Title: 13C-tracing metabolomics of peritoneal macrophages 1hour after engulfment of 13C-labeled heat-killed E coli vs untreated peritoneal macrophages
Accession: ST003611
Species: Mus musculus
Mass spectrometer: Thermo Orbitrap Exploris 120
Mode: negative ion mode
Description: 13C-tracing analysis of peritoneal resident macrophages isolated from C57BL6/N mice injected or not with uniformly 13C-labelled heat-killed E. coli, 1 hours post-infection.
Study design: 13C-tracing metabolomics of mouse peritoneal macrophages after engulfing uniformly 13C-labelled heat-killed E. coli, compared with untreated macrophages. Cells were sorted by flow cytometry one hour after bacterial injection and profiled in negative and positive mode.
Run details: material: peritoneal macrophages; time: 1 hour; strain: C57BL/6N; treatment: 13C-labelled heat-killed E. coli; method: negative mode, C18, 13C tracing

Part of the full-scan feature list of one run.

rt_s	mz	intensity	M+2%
262	134.895	4.3e5	-
262	126.965	8.3e5	-
262	98.025	1.7e5	-
262	127.001	2.8e5	-
263	78.919	5.7e5	-
263	114.934	2.1e5	-
264	126.965	8.1e5	-
265	127.001	2.5e5	-
265	157.123	1.8e5	-
266	83.025	7.2e5	-
266	80.917	6.0e5	-
266	117.929	4.3e5	-
267	134.895	4.3e5	-
267	129.056	1.7e5	-
268	68.014	2.1e5	-
268	101.024	1.7e5	-
269	117.929	4.1e5	-
270	157.123	1.7e5	-
271	127.001	2.7e5	-
271	78.919	5.6e5	-
271	126.905	1.3e5	-
271	126.965	8.5e5	-
271	195.906	4.2e5	-
271	101.024	1.8e5	-
272	129.056	1.7e5	-
272	114.934	1.9e5	-
273	127.001	2.6e5	-
273	78.919	5.6e5	-
274	127.001	2.4e5	-
274	78.919	5.7e5	-
275	80.917	5.8e5	-
276	126.965	8.7e5	-
276	127.001	2.5e5	-
277	80.917	5.6e5	-
277	126.965	8.2e5	-
277	114.934	1.7e5	-
278	101.024	1.8e5	-
278	98.025	1.8e5	-
278	129.056	1.7e5	-
278	126.965	8.2e5	-
278	80.917	6.2e5	-
278	157.123	2.0e5	-
278	109.041	1.0e5	-
279	126.905	1.4e5	-
279	101.024	1.8e5	-
280	83.025	6.8e5	-
280	127.001	2.6e5	-
280	80.917	5.9e5	-
281	114.934	1.8e5	-
281	78.919	5.5e5	-
281	192.911	1.3e5	-
281	126.905	1.5e5	-
282	93.021	1.5e5	-
283	126.965	8.2e5	-
283	127.001	2.6e5	-
284	80.917	6.0e5	-
284	78.919	5.8e5	-
285	129.056	1.8e5	-
285	126.965	8.7e5	-
285	101.024	1.8e5	-
286	120.032	2.2e5	-
286	129.056	1.6e5	-
286	93.021	1.5e5	-
287	83.025	6.0e5	-
287	80.917	5.9e5	-
287	75.009	1.6e5	-
287	98.025	1.6e5	-
287	126.905	1.6e5	-
287	126.965	8.6e5	-
287	129.056	1.7e5	-
288	83.025	5.5e5	-
288	109.041	9.1e4	-
288	101.024	1.7e5	-
289	127.001	2.6e5	-
289	80.917	5.7e5	-
290	93.021	1.4e5	-
291	126.965	8.3e5	-
291	83.025	5.6e5	-
291	117.929	3.6e5	-
291	129.056	1.7e5	-
291	93.021	1.4e5	-
292	101.024	1.8e5	-
292	80.917	5.9e5	-
292	120.032	2.2e5	-
293	83.025	5.8e5	-
293	127.001	2.8e5	-
293	126.905	1.5e5	-
293	126.965	8.7e5	-
293	74.025	1.3e5	-
294	93.021	1.4e5	-
297	83.025	5.3e5	-
297	126.905	1.5e5	-
298	129.056	1.7e5	-
